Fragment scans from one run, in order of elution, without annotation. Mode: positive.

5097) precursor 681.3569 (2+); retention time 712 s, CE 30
102.068 | 21.0
110.036 | 61.5
117.091 | 11.4
124.081 | 14.6
131.070 | 9.2
133.086 | 100.0
149.023 | 43.7
177.112 | 42.2
184.044 | 25.5
193.050 | 78.7
199.125 | 10.8
206.057 | 62.0
206.559 | 12.0
207.065 | 9.5
221.138 | 19.1
237.076 | 40.5
281.102 | 13.1
385.092 | 43.7
429.118 | 59.9
430.121 | 9.9
473.144 | 16.7
663.838 | 10.8

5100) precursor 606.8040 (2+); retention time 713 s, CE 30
87.044 | 31.0
88.023 | 9.5
89.060 | 100.0
102.068 | 18.6
110.036 | 39.3
124.081 | 11.6
133.086 | 69.5
146.094 | 7.9
149.023 | 22.3
155.099 | 7.4
162.031 | 9.2
177.112 | 30.5
184.044 | 25.6
193.050 | 41.2
199.125 | 8.3
206.058 | 75.8
206.559 | 15.0
207.065 | 9.4
221.138 | 14.0
237.076 | 17.5
385.092 | 20.1
429.118 | 16.0

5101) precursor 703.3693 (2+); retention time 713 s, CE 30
102.068 | 18.1
110.036 | 52.3
117.091 | 13.5
124.081 | 12.3
131.070 | 9.2
133.086 | 100.0
146.094 | 9.6
149.023 | 36.3
177.112 | 42.8
184.044 | 21.7
193.050 | 65.5
199.125 | 11.1
206.058 | 65.7
206.559 | 12.8
221.139 | 18.5
237.076 | 36.5
281.102 | 13.3
385.092 | 37.5
429.118 | 55.6
430.121 | 9.4
473.144 | 16.9
703.370 | 9.4

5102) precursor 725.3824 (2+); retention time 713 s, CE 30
102.067 | 17.2
110.036 | 47.9
117.091 | 12.9
124.081 | 12.2
131.070 | 9.9
133.086 | 100.0
149.023 | 37.8
177.112 | 41.7
184.044 | 23.8
193.049 | 69.0
199.125 | 9.7
206.057 | 60.6
206.559 | 14.1
221.138 | 20.1
237.076 | 34.4
281.102 | 12.2
385.092 | 45.4
386.095 | 9.0
429.118 | 58.3
430.121 | 10.9
473.144 | 19.0
725.380 | 14.6

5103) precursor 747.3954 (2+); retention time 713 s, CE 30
110.036 | 51.0
117.091 | 13.3
124.081 | 12.5
131.070 | 9.1
133.086 | 100.0
149.023 | 37.5
177.112 | 44.4
184.044 | 26.0
193.050 | 68.7
199.125 | 9.3
206.057 | 66.4
206.559 | 13.7
221.138 | 19.3
237.076 | 34.9
281.102 | 12.7
341.066 | 9.5
385.092 | 46.9
429.118 | 64.3
430.121 | 11.3
473.144 | 19.9
738.882 | 9.7
747.395 | 18.8

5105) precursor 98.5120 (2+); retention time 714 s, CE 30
55.055 | 11.4
56.943 | 15.4
57.935 | 38.7
60.360 | 7.4
66.361 | 8.1
70.066 | 15.0
72.938 | 24.1
79.055 | 21.8
81.070 | 100.0
87.004 | 36.4
90.948 | 8.8
94.816 | 7.8
97.010 | 15.4
98.512 | 12.1
113.964 | 27.8
117.922 | 7.2
131.974 | 11.9
146.648 | 8.4

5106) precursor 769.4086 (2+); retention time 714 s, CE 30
110.036 | 45.1
117.091 | 13.5
124.081 | 13.1
131.070 | 10.4
133.086 | 100.0
149.023 | 38.7
177.112 | 41.7
184.044 | 27.5
193.049 | 75.6
199.125 | 8.8
206.057 | 68.0
206.559 | 19.5
221.139 | 18.9
237.076 | 33.6
281.102 | 11.6
341.066 | 10.7
385.092 | 50.4
386.095 | 11.8
429.118 | 62.8
430.121 | 13.9
473.144 | 20.6
769.410 | 18.2

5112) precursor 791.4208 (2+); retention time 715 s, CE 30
110.036 | 42.5
117.091 | 15.8
124.081 | 13.0
131.070 | 9.5
133.086 | 100.0
149.023 | 32.2
162.031 | 9.4
177.112 | 45.3
184.044 | 31.1
193.049 | 56.8
199.125 | 9.4
206.057 | 82.1
206.559 | 17.5
221.138 | 19.3
237.076 | 26.8
281.102 | 12.4
385.092 | 42.0
429.118 | 42.3
430.122 | 9.6
473.144 | 21.4
517.170 | 9.4
791.423 | 16.4

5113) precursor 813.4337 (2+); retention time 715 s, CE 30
117.091 | 12.8
124.081 | 10.2
133.086 | 100.0
149.023 | 32.5
162.031 | 8.9
177.112 | 43.5
184.044 | 28.3
193.049 | 56.2
206.057 | 73.0
206.559 | 21.2
221.139 | 18.7
237.076 | 27.3
281.102 | 12.1
385.092 | 45.7
386.095 | 10.0
429.118 | 51.8
430.122 | 14.5
473.144 | 25.7
517.171 | 10.3
804.923 | 9.4
805.423 | 9.1
813.439 | 26.5

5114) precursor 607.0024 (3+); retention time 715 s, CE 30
131.070 | 5.1
133.086 | 55.2
146.094 | 5.7
149.023 | 20.2
162.031 | 10.3
177.112 | 28.0
184.044 | 31.9
184.546 | 7.6
193.049 | 40.3
194.053 | 5.2
199.125 | 8.2
206.057 | 100.0
206.559 | 24.2
207.063 | 6.3
221.138 | 12.5
237.076 | 16.5
281.102 | 7.1
325.128 | 5.0
385.092 | 22.9
386.095 | 6.0
429.118 | 18.4
473.144 | 9.0

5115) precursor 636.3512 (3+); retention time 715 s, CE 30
133.086 | 59.5
146.094 | 5.5
149.023 | 21.8
155.099 | 5.7
162.031 | 10.9
177.112 | 32.2
184.044 | 33.5
184.546 | 7.1
193.050 | 45.1
199.125 | 8.4
206.057 | 100.0
206.559 | 22.8
207.062 | 6.6
221.139 | 14.9
237.076 | 19.0
243.151 | 5.1
281.102 | 7.0
325.128 | 5.0
385.092 | 26.9
429.118 | 23.8
430.121 | 4.9
473.144 | 11.5

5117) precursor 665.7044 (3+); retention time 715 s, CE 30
146.094 | 7.7
149.023 | 19.3
155.099 | 5.8
162.031 | 10.5
177.112 | 29.4
184.044 | 31.3
184.546 | 7.1
193.050 | 41.7
199.125 | 8.4
206.057 | 100.0
206.559 | 24.4
207.064 | 8.0
221.139 | 15.4
237.076 | 20.2
243.152 | 5.5
281.102 | 9.4
325.128 | 7.0
385.092 | 27.2
386.095 | 5.9
429.118 | 24.5
430.122 | 6.1
473.144 | 13.2

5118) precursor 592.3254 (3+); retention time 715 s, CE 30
124.081 | 5.3
133.086 | 42.4
146.094 | 3.6
149.023 | 10.8
162.031 | 9.9
177.112 | 20.2
184.044 | 27.6
184.546 | 6.4
193.049 | 20.5
199.125 | 4.6
206.057 | 100.0
206.559 | 21.8
207.062 | 4.5
221.138 | 8.6
237.076 | 7.4
281.102 | 4.1
325.129 | 3.5
385.092 | 17.2
386.095 | 3.4
429.118 | 10.9
473.144 | 8.3
517.171 | 3.9

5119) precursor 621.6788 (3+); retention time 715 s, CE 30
133.086 | 50.7
146.094 | 5.5
149.023 | 15.2
155.099 | 5.2
162.031 | 11.0
177.112 | 28.1
184.044 | 31.5
184.546 | 8.0
193.050 | 33.1
199.125 | 7.6
206.057 | 100.0
206.559 | 25.6
207.063 | 6.9
221.139 | 11.8
237.076 | 13.7
243.152 | 4.5
281.102 | 6.9
325.129 | 4.4
385.092 | 23.0
386.095 | 4.3
429.118 | 15.5
473.145 | 10.8

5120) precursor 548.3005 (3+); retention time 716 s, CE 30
124.081 | 3.6
133.086 | 35.4
149.023 | 7.4
155.099 | 3.1
162.031 | 8.2
177.112 | 15.1
184.044 | 25.0
184.546 | 5.9
193.050 | 13.1
199.125 | 4.5
206.057 | 100.0
206.559 | 20.8
207.061 | 4.6
221.139 | 7.0
237.076 | 4.3
325.129 | 3.4
369.155 | 3.4
385.092 | 13.6
429.118 | 7.8
473.145 | 7.5
517.170 | 3.5

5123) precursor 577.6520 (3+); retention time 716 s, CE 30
124.081 | 5.2
131.070 | 3.4
133.086 | 41.3
149.023 | 10.0
162.031 | 8.5
177.112 | 20.7
184.044 | 27.9
184.546 | 6.1
193.049 | 18.2
199.125 | 4.1
206.057 | 100.0
206.559 | 23.1
207.065 | 14.2
221.139 | 7.7
237.076 | 6.1
272.097 | 3.0
281.102 | 3.8
325.129 | 3.9
385.092 | 17.2
429.118 | 8.9
473.144 | 8.3
517.170 | 3.6

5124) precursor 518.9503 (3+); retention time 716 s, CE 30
110.036 | 11.4
133.086 | 37.0
149.023 | 8.9
162.031 | 11.5
177.112 | 15.3
184.044 | 32.2
184.546 | 6.8
193.049 | 18.3
206.057 | 100.0
206.559 | 21.2
207.064 | 7.5
221.138 | 6.8
237.076 | 5.8
281.102 | 4.7
325.128 | 4.4
347.142 | 4.8
369.154 | 6.1
385.092 | 16.1
386.095 | 7.8
391.168 | 4.4
429.117 | 9.0
473.145 | 8.9

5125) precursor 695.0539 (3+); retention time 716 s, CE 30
146.094 | 6.1
149.023 | 17.0
155.099 | 5.0
162.031 | 10.1
177.112 | 31.7
184.044 | 28.6
184.546 | 6.9
193.050 | 37.0
199.125 | 9.8
206.058 | 100.0
206.559 | 22.8
207.064 | 8.1
221.139 | 16.5
237.076 | 18.5
281.102 | 10.1
325.129 | 6.9
385.092 | 25.8
386.095 | 5.8
429.118 | 19.1
430.122 | 5.7
473.144 | 12.1
517.171 | 5.4

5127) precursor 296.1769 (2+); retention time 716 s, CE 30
60.081 | 29.2
67.055 | 19.3
69.070 | 7.3
79.055 | 12.3
81.070 | 20.5
85.029 | 100.0
88.039 | 11.2
91.054 | 15.2
93.070 | 16.0
95.085 | 19.3
105.070 | 13.7
107.085 | 9.3
119.085 | 10.6
121.101 | 10.1
131.085 | 10.3
133.101 | 8.8
144.102 | 17.6
145.101 | 8.9
162.112 | 7.4
235.668 | 16.0
256.155 | 9.2
296.178 | 16.3

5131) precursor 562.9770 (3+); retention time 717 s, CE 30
124.081 | 5.5
131.070 | 4.6
133.086 | 47.3
149.024 | 15.5
162.031 | 13.3
177.112 | 19.6
184.044 | 30.8
184.546 | 8.9
193.050 | 24.0
199.125 | 5.7
206.058 | 100.0
206.559 | 31.2
207.063 | 8.4
221.139 | 9.4
237.076 | 8.4
281.102 | 5.1
325.129 | 5.3
369.155 | 4.6
385.092 | 20.3
429.119 | 9.4
473.145 | 6.6
517.171 | 4.5

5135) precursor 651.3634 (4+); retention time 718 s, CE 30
184.044 | 29.2
184.546 | 6.5
190.120 | 4.4
193.050 | 36.1
194.053 | 4.5
199.125 | 10.3
206.058 | 100.0
206.559 | 27.6
207.065 | 14.5
221.139 | 17.9
237.076 | 20.7
243.152 | 4.4
265.165 | 4.0
281.102 | 13.3
283.175 | 4.0
325.129 | 9.0
369.155 | 6.8
385.092 | 21.9
386.095 | 4.1
429.119 | 17.2
430.121 | 4.1
473.145 | 10.2

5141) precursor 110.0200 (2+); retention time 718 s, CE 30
65.471 | 10.1
67.796 | 100.0
86.496 | 11.0
95.059 | 10.4
96.474 | 9.9
97.421 | 24.0
97.428 | 30.5
121.881 | 11.0
135.865 | 10.5
161.471 | 11.0
170.816 | 11.2
173.146 | 12.3
191.251 | 12.1

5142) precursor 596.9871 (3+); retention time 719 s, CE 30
124.081 | 14.6
133.086 | 68.7
146.094 | 8.3
149.023 | 18.8
155.099 | 7.1
162.031 | 11.2
163.039 | 7.0
168.107 | 7.3
177.112 | 31.9
184.044 | 34.6
193.049 | 28.3
199.125 | 9.7
206.057 | 100.0
206.559 | 22.9
207.065 | 17.3
221.138 | 16.8
237.076 | 10.1
281.102 | 9.7
325.128 | 7.9
385.091 | 14.5
429.119 | 10.6
473.144 | 7.0

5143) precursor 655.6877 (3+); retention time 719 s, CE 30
146.094 | 10.8
149.023 | 23.0
155.099 | 7.6
162.031 | 12.0
163.039 | 10.6
168.107 | 7.3
176.076 | 7.1
177.112 | 41.6
184.044 | 34.2
184.546 | 7.0
193.049 | 46.8
199.125 | 9.8
206.057 | 100.0
206.559 | 20.1
207.065 | 22.1
221.138 | 20.8
237.076 | 25.0
281.102 | 14.8
325.128 | 10.8
385.092 | 16.8
429.118 | 10.0
473.143 | 8.6

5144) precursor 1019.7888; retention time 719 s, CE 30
274.274 | 100.0
275.277 | 6.6

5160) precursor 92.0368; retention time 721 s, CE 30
52.019 | 100.0
59.931 | 21.8
65.027 | 14.9
89.002 | 79.3

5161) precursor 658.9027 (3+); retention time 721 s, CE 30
146.094 | 17.6
149.024 | 35.4
155.099 | 11.5
162.031 | 12.8
163.039 | 20.5
168.107 | 11.7
177.112 | 64.5
184.044 | 34.9
193.050 | 61.8
199.125 | 20.2
206.058 | 100.0
206.559 | 27.1
207.065 | 45.1
221.139 | 26.0
237.076 | 43.8
281.102 | 20.5
302.079 | 14.6
325.129 | 15.5
369.154 | 9.7
385.092 | 19.2
429.118 | 14.6
473.144 | 10.0

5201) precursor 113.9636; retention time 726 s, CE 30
69.633 | 100.0
73.388 | 61.1
97.426 | 79.4

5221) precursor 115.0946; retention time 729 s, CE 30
59.776 | 36.4
65.192 | 35.0
69.106 | 84.6
69.110 | 93.4
97.425 | 100.0
105.478 | 38.3

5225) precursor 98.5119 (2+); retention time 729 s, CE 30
53.850 | 11.1
56.943 | 27.8
57.935 | 67.8
63.158 | 11.5
69.117 | 20.8
69.121 | 16.2
70.066 | 22.1
72.938 | 60.1
79.055 | 29.1
81.070 | 100.0
84.385 | 12.7
87.004 | 65.4
88.004 | 20.9
90.948 | 39.6
97.010 | 19.2
98.512 | 12.5
113.964 | 25.3
115.965 | 11.2
116.972 | 20.9
131.974 | 26.0
157.488 | 10.7
164.815 | 10.6

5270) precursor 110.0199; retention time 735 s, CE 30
97.421 | 100.0
97.429 | 90.3
99.707 | 27.0

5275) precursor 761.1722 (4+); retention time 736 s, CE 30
221.139 | 34.1
237.076 | 58.9
243.152 | 13.1
265.165 | 9.2
281.102 | 25.5
302.079 | 100.0
302.581 | 24.7
303.083 | 10.3
325.129 | 18.3
369.155 | 10.2
385.092 | 39.0
386.096 | 10.3
398.099 | 13.9
399.108 | 51.7
400.110 | 9.1
429.118 | 32.7
430.121 | 9.8
473.144 | 11.8
577.135 | 18.2
621.162 | 18.2
665.185 | 9.0
756.916 | 11.6

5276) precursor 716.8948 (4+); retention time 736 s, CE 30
199.125 | 11.2
206.058 | 84.6
206.559 | 17.1
207.065 | 23.2
221.139 | 22.4
237.076 | 43.3
243.151 | 7.5
280.065 | 10.5
281.102 | 18.7
302.079 | 100.0
302.581 | 32.0
303.082 | 9.2
325.128 | 11.3
369.154 | 7.8
385.092 | 31.9
386.095 | 7.4
398.100 | 9.1
399.106 | 23.5
429.118 | 18.1
473.146 | 8.0
577.134 | 14.0
621.161 | 11.7

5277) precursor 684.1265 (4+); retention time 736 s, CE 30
193.049 | 73.8
199.125 | 11.1
206.058 | 66.6
206.559 | 15.9
207.065 | 15.9
221.138 | 19.8
237.076 | 36.2
280.066 | 10.1
281.102 | 16.7
302.079 | 100.0
302.580 | 35.5
325.129 | 7.6
385.092 | 25.3
398.099 | 8.1
399.107 | 17.2
429.119 | 16.4
473.144 | 7.6
577.135 | 14.0
621.161 | 10.6
905.828 | 8.2
906.156 | 11.6
906.492 | 7.8

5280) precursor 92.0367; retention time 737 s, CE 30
52.019 | 100.0
59.931 | 12.5
89.002 | 64.5

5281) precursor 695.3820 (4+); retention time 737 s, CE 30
193.049 | 87.4
194.053 | 10.9
199.125 | 14.6
206.057 | 81.3
206.559 | 17.4
207.065 | 23.7
221.139 | 28.6
237.076 | 43.4
243.152 | 8.8
280.065 | 12.1
281.102 | 19.9
302.079 | 100.0
302.580 | 38.2
303.082 | 8.1
325.129 | 12.3
385.092 | 33.5
398.099 | 10.7
399.107 | 21.9
429.118 | 18.8
473.143 | 8.2
577.133 | 11.8
621.161 | 9.2

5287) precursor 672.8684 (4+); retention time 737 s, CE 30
193.050 | 77.0
194.053 | 7.6
199.125 | 13.9
206.058 | 77.2
206.559 | 18.8
207.065 | 26.1
221.139 | 24.4
229.652 | 7.9
237.076 | 36.3
243.152 | 9.8
280.066 | 9.6
281.102 | 16.5
283.176 | 8.0
302.079 | 100.0
302.580 | 33.8
303.082 | 7.6
325.129 | 11.2
385.092 | 26.1
398.101 | 11.3
399.107 | 49.7
429.118 | 13.5
577.135 | 12.3

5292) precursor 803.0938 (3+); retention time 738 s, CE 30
177.112 | 38.8
184.044 | 19.4
193.050 | 90.5
206.058 | 67.0
206.559 | 14.4
207.065 | 11.9
221.139 | 21.7
237.076 | 54.1
280.066 | 11.8
281.102 | 17.3
302.079 | 100.0
302.581 | 36.6
355.263 | 16.5
356.267 | 20.1
374.277 | 11.8
385.092 | 35.5
399.107 | 14.5
429.118 | 23.2
577.135 | 23.5
621.161 | 33.9
622.164 | 11.6
803.100 | 24.3

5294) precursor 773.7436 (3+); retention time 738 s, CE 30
177.112 | 37.9
184.044 | 22.3
193.050 | 98.8
194.053 | 11.6
206.058 | 59.9
206.559 | 14.3
207.065 | 13.2
221.139 | 22.4
237.076 | 49.5
280.066 | 12.2
281.102 | 14.6
302.079 | 100.0
302.581 | 28.9
325.129 | 10.7
385.092 | 33.8
399.108 | 11.8
429.118 | 21.7
577.134 | 20.0
621.161 | 26.5
665.187 | 10.1
762.400 | 10.3
773.748 | 14.4

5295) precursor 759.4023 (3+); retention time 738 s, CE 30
177.112 | 36.3
184.044 | 21.5
193.050 | 100.0
194.053 | 10.2
206.058 | 61.7
206.559 | 15.8
207.065 | 10.4
221.139 | 19.1
237.076 | 44.3
280.066 | 10.2
281.102 | 14.9
302.079 | 89.3
302.581 | 32.4
325.129 | 9.9
385.092 | 33.1
399.108 | 12.5
429.119 | 20.5
577.134 | 20.5
621.161 | 24.1
665.187 | 9.9
747.724 | 11.1
759.408 | 15.3

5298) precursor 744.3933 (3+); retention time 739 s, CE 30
162.031 | 8.2
177.112 | 35.5
184.044 | 21.1
193.050 | 100.0
194.053 | 10.1
206.058 | 67.8
206.559 | 16.2
207.065 | 9.3
221.139 | 17.7
237.076 | 47.3
280.066 | 10.5
281.102 | 15.1
302.079 | 95.9
302.581 | 32.1
325.129 | 8.6
385.092 | 31.3
399.108 | 12.0
429.119 | 20.6
577.134 | 20.8
621.161 | 22.0
665.187 | 9.7
733.048 | 9.7

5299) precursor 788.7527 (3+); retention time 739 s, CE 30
177.112 | 42.5
184.045 | 21.8
184.073 | 29.0
193.050 | 100.0
194.053 | 11.8
206.058 | 62.3
206.559 | 13.8
207.065 | 14.9
221.138 | 22.2
237.076 | 53.7
281.102 | 18.1
302.079 | 69.9
302.580 | 27.4
325.128 | 12.5
385.092 | 32.3
398.099 | 11.0
399.107 | 17.1
429.118 | 22.9
577.134 | 20.1
621.161 | 20.8
665.184 | 12.4
788.757 | 11.9

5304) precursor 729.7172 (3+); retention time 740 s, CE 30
163.039 | 9.4
177.112 | 40.1
184.044 | 22.4
193.050 | 86.2
194.053 | 9.0
199.125 | 9.8
206.058 | 68.3
206.559 | 14.6
207.065 | 14.2
221.139 | 17.9
237.076 | 39.5
280.066 | 8.9
281.102 | 14.7
302.079 | 100.0
302.581 | 32.0
325.129 | 9.9
385.092 | 28.5
398.100 | 8.4
399.108 | 14.4
429.118 | 17.0
577.134 | 16.3
621.161 | 16.1

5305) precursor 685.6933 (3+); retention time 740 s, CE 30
149.024 | 39.5
177.112 | 22.4
184.044 | 18.7
193.050 | 74.1
194.053 | 7.9
206.058 | 54.9
206.559 | 13.0
207.064 | 7.3
221.139 | 10.7
237.076 | 27.0
280.066 | 12.9
281.102 | 10.2
302.079 | 100.0
302.581 | 35.9
303.082 | 6.6
325.129 | 6.5
385.092 | 23.0
399.107 | 7.2
429.118 | 14.8
577.135 | 12.0
621.161 | 11.2
924.002 | 7.4

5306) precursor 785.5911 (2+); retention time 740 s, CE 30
110.036 | 9.5
117.091 | 3.5
133.086 | 17.8
135.117 | 4.3
149.024 | 9.6
149.133 | 3.3
161.133 | 4.6
175.148 | 4.2
177.112 | 7.5
184.045 | 4.3
184.073 | 3.3
193.050 | 15.7
201.164 | 4.1
206.058 | 10.7
215.180 | 4.8
237.076 | 6.6
302.079 | 8.2
339.269 | 6.5
357.279 | 100.0
358.283 | 16.6
375.289 | 9.0
385.093 | 4.1

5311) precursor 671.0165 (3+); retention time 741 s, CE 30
149.023 | 26.7
163.039 | 7.6
177.112 | 25.2
184.044 | 15.0
193.050 | 54.3
199.126 | 5.8
206.058 | 48.6
206.559 | 10.6
207.065 | 10.2
221.139 | 12.4
237.076 | 21.9
280.066 | 8.4
281.102 | 9.7
302.079 | 100.0
302.581 | 30.8
303.082 | 6.5
325.129 | 7.2
385.092 | 15.6
399.107 | 20.6
429.119 | 10.8
577.135 | 10.1
621.162 | 8.7

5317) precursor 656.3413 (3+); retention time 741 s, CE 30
149.023 | 30.9
177.112 | 27.3
184.044 | 21.6
193.049 | 58.6
194.053 | 7.0
206.057 | 53.4
206.559 | 13.2
207.065 | 10.8
221.139 | 12.5
237.076 | 25.7
280.065 | 12.7
281.102 | 12.3
302.079 | 100.0
302.580 | 30.8
303.082 | 8.0
325.128 | 8.1
385.092 | 17.9
398.100 | 8.9
399.106 | 11.5
429.118 | 12.0
577.134 | 9.3
621.159 | 7.9

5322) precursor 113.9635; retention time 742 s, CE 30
71.645 | 17.5
75.013 | 15.4
97.420 | 30.5
97.427 | 100.0

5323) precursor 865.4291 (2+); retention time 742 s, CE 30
133.086 | 83.8
149.023 | 74.1
177.112 | 35.5
184.044 | 14.1
193.050 | 92.4
206.058 | 44.5
221.139 | 11.2
237.076 | 36.5
280.066 | 13.3
281.102 | 14.4
302.079 | 100.0
302.580 | 33.9
385.092 | 26.6
429.118 | 16.0
577.134 | 34.1
621.161 | 38.1
622.163 | 12.1
665.187 | 17.3
847.912 | 10.3
856.917 | 16.4
857.417 | 10.7
865.433 | 32.0

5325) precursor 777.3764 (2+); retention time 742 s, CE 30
110.036 | 32.9
133.086 | 89.6
149.023 | 64.3
177.112 | 32.3
184.044 | 17.1
193.050 | 100.0
206.058 | 43.3
221.139 | 13.1
237.076 | 45.5
281.102 | 12.5
302.079 | 85.6
302.581 | 24.2
385.092 | 31.2
429.119 | 20.3
577.135 | 30.5
621.160 | 53.5
622.165 | 12.6
665.187 | 16.8
759.859 | 21.8
760.360 | 17.2
768.865 | 12.8
777.378 | 15.7

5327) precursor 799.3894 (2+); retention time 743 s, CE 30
110.036 | 33.1
117.091 | 12.4
133.086 | 88.6
149.023 | 63.4
177.112 | 38.0
184.044 | 16.7
193.050 | 89.0
206.058 | 48.7
221.139 | 13.8
237.076 | 36.9
281.102 | 12.4
302.079 | 100.0
302.581 | 29.2
385.092 | 27.0
429.118 | 17.2
577.135 | 26.6
621.161 | 35.9
665.186 | 16.1
782.372 | 11.7
790.878 | 15.2
791.379 | 13.3
799.389 | 18.3

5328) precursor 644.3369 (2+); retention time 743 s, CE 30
89.060 | 97.2
102.068 | 11.1
110.036 | 58.1
117.091 | 13.5
133.086 | 85.6
149.023 | 42.1
163.039 | 33.9
177.112 | 31.1
184.044 | 17.6
193.050 | 77.4
206.058 | 44.2
207.065 | 47.7
221.139 | 14.2
237.076 | 27.3
281.102 | 11.2
302.079 | 34.2
373.093 | 11.5
385.092 | 20.0
399.108 | 100.0
400.111 | 15.1
577.135 | 9.9
872.542 | 11.9

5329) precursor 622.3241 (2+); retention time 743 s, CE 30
87.044 | 19.8
89.060 | 69.8
110.036 | 45.2
133.086 | 51.3
149.023 | 46.4
150.027 | 10.4
163.039 | 34.8
177.112 | 18.0
184.044 | 10.1
193.050 | 66.0
194.053 | 10.6
206.058 | 20.6
207.065 | 51.4
237.076 | 20.4
281.102 | 9.2
302.079 | 18.9
373.092 | 10.8
385.093 | 11.4
399.108 | 100.0
400.111 | 14.8
578.139 | 11.7
828.518 | 12.0

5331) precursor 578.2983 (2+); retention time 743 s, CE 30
87.044 | 11.8
88.023 | 7.6
89.060 | 52.0
110.036 | 47.6
133.086 | 35.5
149.023 | 100.0
150.027 | 31.3
163.039 | 58.2
177.112 | 13.6
193.050 | 69.5
194.053 | 20.2
206.058 | 8.3
207.065 | 60.3
237.076 | 15.5
302.078 | 9.5
373.092 | 13.1
385.092 | 7.6
386.095 | 14.6
399.108 | 85.9
400.111 | 12.2
479.765 | 18.1
740.464 | 11.7

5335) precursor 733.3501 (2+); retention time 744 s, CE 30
110.036 | 24.4
133.086 | 58.8
149.023 | 42.3
177.112 | 21.2
184.044 | 13.9
193.050 | 68.7
206.058 | 43.6
206.559 | 9.2
237.076 | 25.2
280.066 | 12.6
281.102 | 9.8
302.079 | 100.0
302.581 | 26.4
385.092 | 21.8
429.119 | 10.9
577.134 | 17.6
605.767 | 7.5
621.160 | 18.5
627.780 | 7.8
665.186 | 8.9
715.832 | 7.9
716.331 | 7.8

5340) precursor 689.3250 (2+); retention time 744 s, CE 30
110.036 | 22.1
133.086 | 53.1
149.023 | 43.4
177.112 | 18.7
184.044 | 12.1
193.049 | 67.7
206.057 | 40.4
206.559 | 6.8
237.076 | 24.8
280.065 | 12.6
281.102 | 9.3
302.079 | 100.0
302.580 | 23.6
385.091 | 19.1
429.118 | 11.3
539.727 | 7.5
561.742 | 10.9
577.134 | 14.9
583.755 | 10.4
605.767 | 7.2
621.160 | 13.3
671.807 | 7.5

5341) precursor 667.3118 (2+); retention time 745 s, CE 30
110.036 | 22.5
133.086 | 48.0
149.023 | 41.1
177.112 | 16.8
184.044 | 14.6
193.049 | 71.4
206.057 | 38.6
237.076 | 27.6
280.065 | 11.4
281.102 | 9.0
302.078 | 100.0
302.580 | 27.9
385.092 | 21.9
399.107 | 12.1
429.118 | 14.1
517.715 | 7.3
539.728 | 8.1
561.742 | 11.0
577.134 | 14.2
583.753 | 7.7
621.159 | 14.0
649.794 | 7.3

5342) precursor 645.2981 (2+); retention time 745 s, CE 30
89.060 | 54.8
110.036 | 19.6
133.086 | 42.0
149.023 | 36.0
177.112 | 13.3
184.044 | 10.8
193.049 | 69.7
206.057 | 42.2
206.559 | 7.4
237.076 | 27.0
280.065 | 10.4
281.102 | 7.8
302.078 | 100.0
302.580 | 25.2
385.091 | 21.7
429.118 | 13.8
517.714 | 7.1
531.764 | 9.2
539.728 | 10.9
561.741 | 9.4
577.133 | 13.9
621.160 | 12.4

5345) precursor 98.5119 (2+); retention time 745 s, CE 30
55.935 | 10.6
56.943 | 23.6
57.935 | 74.8
61.094 | 7.8
70.066 | 10.3
72.938 | 49.2
79.055 | 34.7
81.070 | 100.0
87.004 | 43.1
88.004 | 16.6
90.948 | 29.4
97.010 | 9.6
98.512 | 9.9
100.153 | 9.4
113.964 | 36.4
115.964 | 10.0
116.972 | 8.6
131.974 | 23.0
133.974 | 9.6
163.512 | 8.1

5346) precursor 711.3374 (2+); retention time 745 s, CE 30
102.068 | 13.5
110.036 | 39.6
117.091 | 15.5
133.086 | 89.7
149.023 | 56.6
177.112 | 39.8
184.044 | 22.4
193.049 | 82.6
206.057 | 58.4
206.559 | 15.1
207.065 | 21.4
221.138 | 15.4
237.076 | 36.4
281.102 | 14.1
302.079 | 100.0
302.580 | 27.9
385.092 | 23.8
398.100 | 16.0
399.107 | 46.4
429.117 | 13.7
577.133 | 16.0
621.160 | 18.4

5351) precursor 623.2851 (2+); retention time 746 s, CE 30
87.044 | 9.0
89.060 | 45.0
110.036 | 13.6
133.086 | 31.5
149.023 | 35.0
150.027 | 8.4
177.112 | 11.5
193.050 | 44.5
194.053 | 9.2
206.058 | 24.2
237.076 | 14.0
280.065 | 8.0
302.079 | 100.0
302.581 | 25.7
385.092 | 10.8
399.107 | 9.9
429.119 | 7.4
487.190 | 7.9
495.702 | 12.7
517.715 | 11.2
577.134 | 10.2
579.140 | 10.1

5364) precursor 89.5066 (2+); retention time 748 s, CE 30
55.935 | 4.8
72.938 | 26.4
75.496 | 3.8
77.999 | 4.8
86.505 | 3.7
87.004 | 91.4
87.505 | 4.4
88.004 | 3.2
89.507 | 3.7
96.009 | 17.1
97.009 | 3.7
97.425 | 3.5
98.512 | 25.0
108.958 | 13.3
113.964 | 100.0
115.964 | 7.2
116.972 | 3.6
131.974 | 66.2
154.990 | 16.1

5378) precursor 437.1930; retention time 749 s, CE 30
303.120 | 1.0
437.193 | 100.0

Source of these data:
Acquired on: Thermo Scientific Q Exactive Plus
Accession: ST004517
